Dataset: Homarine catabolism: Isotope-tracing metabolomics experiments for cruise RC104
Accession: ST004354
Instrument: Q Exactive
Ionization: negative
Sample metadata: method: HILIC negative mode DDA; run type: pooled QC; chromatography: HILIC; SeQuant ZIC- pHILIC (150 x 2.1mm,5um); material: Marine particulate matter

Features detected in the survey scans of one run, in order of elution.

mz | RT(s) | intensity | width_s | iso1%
276.942 | 1179 | 1.3e4 | 12 | -
61.001 | 1181 | 1.9e4 | 64 | -
262.912 | 1181 | 1.7e4 | 22 | -
121.028 | 1182 | 2.4e4 | 5 | -
220.944 | 1182 | 1.3e4 | 16 | -
61.017 | 1183 | 5.2e4 | 6 | -
211.278 | 1183 | 5.0e4 | 18 | -
61.036 | 1183 | 3.7e4 | 44 | -
138.913 | 1183 | 1.7e4 | 42 | -
88.003 | 1183 | 1.5e4 | 120 | -
267.902 | 1183 | 1.3e4 | 18 | -
212.237 | 1183 | 1.3e4 | 17 | -
61.115 | 1184 | 8.9e4 | 10 | -
212.874 | 1184 | 4.8e4 | 16 | -
61.017 | 1184 | 4.6e4 | 8 | -
264.910 | 1184 | 1.6e4 | 9 | -
219.088 | 1184 | 1.6e4 | 10 | -
356.894 | 1184 | 1.5e4 | 18 | -
217.072 | 1184 | 1.3e4 | 9 | -
158.071 | 1186 | 1.8e4 | 40 | -
61.000 | 1187 | 1.1e5 | 9 | -
220.916 | 1187 | 1.5e4 | 11 | -
121.028 | 1188 | 3.3e4 | 15 | -
93.000 | 1188 | 1.4e4 | 13 | -
242.921 | 1188 | 1.3e4 | 26 | -
212.017 | 1190 | 2.8e4 | 16 | -
232.924 | 1190 | 1.9e4 | 38 | -
262.901 | 1190 | 1.4e4 | 18 | -
89.013 | 1191 | 2.4e4 | 8 | -
250.922 | 1191 | 2.0e4 | 21 | -
158.046 | 1191 | 2.0e4 | 25 | -
253.902 | 1191 | 1.6e4 | 18 | -
210.078 | 1191 | 1.6e4 | 18 | -
128.034 | 1191 | 1.5e4 | 54 | -
262.413 | 1191 | 1.5e4 | 26 | -
85.039 | 1191 | 1.5e4 | 57 | -
142.040 | 1191 | 1.5e4 | 64 | -
199.169 | 1191 | 1.4e4 | 32 | -
284.267 | 1191 | 1.4e4 | 38 | -
322.918 | 1191 | 1.3e4 | 14 | -
176.046 | 1191 | 1.3e4 | 21 | -
61.001 | 1193 | 1.0e5 | 7 | -
208.949 | 1193 | 4.0e4 | 25 | -
180.077 | 1193 | 2.1e4 | 23 | -
115.014 | 1193 | 2.0e4 | 49 | -
61.036 | 1193 | 1.8e4 | 18 | -
249.966 | 1193 | 1.7e4 | 19 | -
290.922 | 1193 | 1.6e4 | 33 | -
232.964 | 1193 | 1.3e4 | 20 | -
200.093 | 1194 | 1.3e4 | 21 | -
61.026 | 1195 | 1.7e4 | 39 | -
205.072 | 1196 | 2.0e4 | 51 | -
179.941 | 1196 | 1.7e4 | 8 | -
273.925 | 1196 | 1.6e4 | 56 | -
157.011 | 1196 | 1.5e4 | 8 | -
304.886 | 1196 | 1.4e4 | 15 | -
212.025 | 1198 | 1.5e4 | 48 | -
167.056 | 1198 | 1.3e4 | 15 | -
132.019 | 1199 | 1.8e4 | 20 | -
148.062 | 1199 | 1.8e4 | 24 | -
245.913 | 1199 | 1.8e4 | 39 | -
97.003 | 1199 | 1.7e4 | 47 | -
115.029 | 1199 | 1.6e4 | 25 | -
200.057 | 1199 | 1.5e4 | 61 | -
174.077 | 1199 | 1.4e4 | 16 | -
158.035 | 1199 | 1.4e4 | 7 | -
118.008 | 1200 | 4.0e4 | 118 | -
121.028 | 1200 | 2.7e4 | 8 | -
264.412 | 1200 | 1.6e4 | 18 | -
129.054 | 1202 | 1.8e4 | 90 | -
255.923 | 1202 | 1.6e4 | 20 | -
141.029 | 1202 | 1.6e4 | 22 | -
94.992 | 1202 | 1.5e4 | 20 | -
125.071 | 1202 | 1.4e4 | 43 | -
174.965 | 1202 | 1.3e4 | 12 | -
61.017 | 1203 | 4.0e4 | 13 | -
146.071 | 1203 | 3.5e4 | 12 | -
183.067 | 1203 | 1.9e4 | 23 | -
149.054 | 1203 | 1.9e4 | 22 | -
93.044 | 1203 | 1.8e4 | 13 | -
79.029 | 1203 | 1.8e4 | 49 | -
232.083 | 1203 | 1.7e4 | 10 | -
194.969 | 1203 | 1.5e4 | 20 | -
233.934 | 1205 | 1.4e4 | 8 | -
61.001 | 1206 | 1.2e5 | 14 | -
61.115 | 1206 | 7.6e4 | 8 | -
208.949 | 1207 | 3.5e4 | 13 | -
61.017 | 1208 | 7.3e4 | 6 | -
212.237 | 1208 | 1.9e4 | 9 | -
265.909 | 1208 | 1.3e4 | 20 | -
211.911 | 1209 | 1.9e4 | 34 | -
254.912 | 1211 | 1.9e4 | 37 | -
280.905 | 1211 | 1.6e4 | 93 | -
229.915 | 1212 | 1.3e4 | 12 | -
61.115 | 1213 | 8.5e4 | 8 | -
121.028 | 1213 | 3.0e4 | 12 | -
221.444 | 1213 | 1.6e4 | 25 | -
212.016 | 1215 | 3.1e4 | 13 | -
61.003 | 1215 | 1.5e4 | 35 | -
242.423 | 1215 | 1.5e4 | 8 | -
